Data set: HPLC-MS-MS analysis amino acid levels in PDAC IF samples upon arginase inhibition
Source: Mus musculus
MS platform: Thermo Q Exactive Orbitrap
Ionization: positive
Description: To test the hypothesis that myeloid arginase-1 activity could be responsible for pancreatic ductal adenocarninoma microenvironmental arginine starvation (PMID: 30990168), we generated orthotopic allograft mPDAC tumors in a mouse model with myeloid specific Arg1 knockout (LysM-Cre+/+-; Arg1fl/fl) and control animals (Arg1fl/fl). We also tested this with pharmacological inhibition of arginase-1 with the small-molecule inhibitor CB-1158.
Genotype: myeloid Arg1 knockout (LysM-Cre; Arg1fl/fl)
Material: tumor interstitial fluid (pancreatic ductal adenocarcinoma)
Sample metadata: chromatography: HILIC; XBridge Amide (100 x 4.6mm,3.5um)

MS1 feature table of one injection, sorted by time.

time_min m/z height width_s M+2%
12.17 138.105 1.1e5 27 -
12.17 243.157 4.7e4 10 -
12.17 185.098 4.5e4 19 -
12.17 147.092 4.2e4 30 -
12.17 139.123 4.2e4 34 -
12.17 175.034 4.1e4 13 -
12.17 235.056 4.0e4 27 -
12.19 324.159 6.1e4 47 -
12.19 177.109 5.6e4 15 -
12.19 101.107 4.9e4 26 -
12.19 210.267 4.1e4 65 -
12.22 154.123 7.5e5 34 -
12.22 223.083 3.6e5 31 -
12.22 148.110 2.5e5 31 -
12.22 286.213 1.4e5 23 -
12.22 137.116 1.1e5 34 -
12.22 189.168 9.2e4 21 -
12.22 286.107 6.6e4 32 -
12.22 130.091 6.4e4 24 -
12.22 199.091 5.7e4 24 -
12.22 349.230 5.0e4 22 -
12.22 140.154 4.9e4 12 -
12.22 359.255 4.4e4 19 -
12.22 183.120 4.0e4 22 -
12.24 197.100 3.3e5 25 -
12.24 176.116 3.0e5 28 -
12.24 213.074 2.7e5 35 -
12.24 245.080 1.4e5 36 -
12.24 191.076 1.3e5 34 -
12.24 330.178 1.0e5 29 -
12.24 140.129 9.1e4 21 -
12.24 185.140 6.4e4 16 -
12.24 175.131 6.2e4 16 -
12.24 157.131 5.8e4 25 -
12.24 147.122 5.8e4 18 -
12.24 245.065 5.3e4 35 -
12.24 323.067 4.8e4 25 -
12.24 185.219 4.7e4 31 -
12.24 185.035 4.1e4 15 -
12.27 84.081 6.9e5 28 -
12.27 147.106 2.1e5 27 -
12.27 147.108 1.7e5 25 -
12.27 207.050 1.4e5 33 -
12.27 184.064 8.5e4 22 -
12.27 199.001 7.7e4 161 -
12.27 190.156 6.7e4 33 -
12.27 147.132 4.3e4 16 -
12.27 158.996 4.2e4 48 -
12.27 185.155 4.2e4 28 -
12.27 99.092 4.1e4 10 -
12.29 60.045 1.0e6 139 -
12.29 90.094 1.6e5 39 -
12.29 169.094 8.1e4 19 -
12.29 175.129 8.1e4 33 -
12.29 147.120 6.8e4 27 -
12.32 144.102 1.5e5 34 -
12.32 163.133 9.9e4 197 -
12.32 105.066 5.9e4 143 -
12.32 191.165 5.3e4 19 -
12.34 252.144 4.9e4 55 -
12.37 369.248 4.3e5 22 -
12.37 161.135 4.8e4 34 -
12.39 80.049 8.4e4 66 -
12.39 215.064 5.7e4 34 -
12.42 140.083 4.1e4 16 -
12.44 104.107 8.1e5 22 -
12.44 359.315 4.0e4 75 -
12.46 146.171 6.4e4 79 -
12.49 209.128 4.8e4 27 -
12.51 140.170 4.4e4 10 -
12.54 140.048 5.3e4 11 -
12.56 140.103 2.1e5 15 -
12.59 210.196 8.9e4 53 -
12.62 140.143 5.8e4 47 -
12.69 122.080 6.2e4 24 -
12.69 146.159 4.5e4 26 -
12.77 104.107 7.9e5 111 -
12.79 325.160 1.2e5 29 -
12.79 251.199 8.1e4 38 -
12.79 139.123 4.1e4 17 -
12.94 123.055 7.6e5 14 -
12.94 193.154 6.9e4 18 -
12.94 142.948 5.3e4 49 -
12.97 175.144 6.2e5 29 -
13.12 262.050 5.5e4 33 -
13.12 146.159 4.6e4 8 -
13.15 159.149 6.8e4 46 -
13.22 146.159 4.8e4 33 -
13.27 298.187 9.6e4 24 -
13.40 206.152 1.7e5 24 -
13.50 146.159 7.7e4 37 -
13.50 146.170 7.2e4 5 -
13.55 146.160 7.1e4 34 -
13.68 351.157 5.4e4 78 -
13.81 153.090 2.2e5 90 -
13.81 117.113 1.7e5 99 -
13.81 155.087 7.2e4 90 -
14.19 146.170 8.1e4 23 -
14.22 146.159 9.0e4 24 -
14.27 146.160 6.5e4 26 -
14.29 123.055 7.3e5 11 -
14.32 346.331 4.2e5 26 -
14.34 286.248 2.6e5 26 -
14.34 318.300 7.9e4 29 -
14.34 372.346 7.2e4 23 -
14.34 344.315 4.1e4 24 -
14.44 123.055 7.0e5 11 -
14.49 155.087 7.0e4 21 -
14.52 176.139 7.7e5 5 -
14.52 105.110 4.7e5 5 -
14.52 138.055 8.1e4 8 -
14.77 74.096 8.5e5 96 -
14.87 146.170 6.3e4 14 -
14.92 173.128 7.5e5 140 -
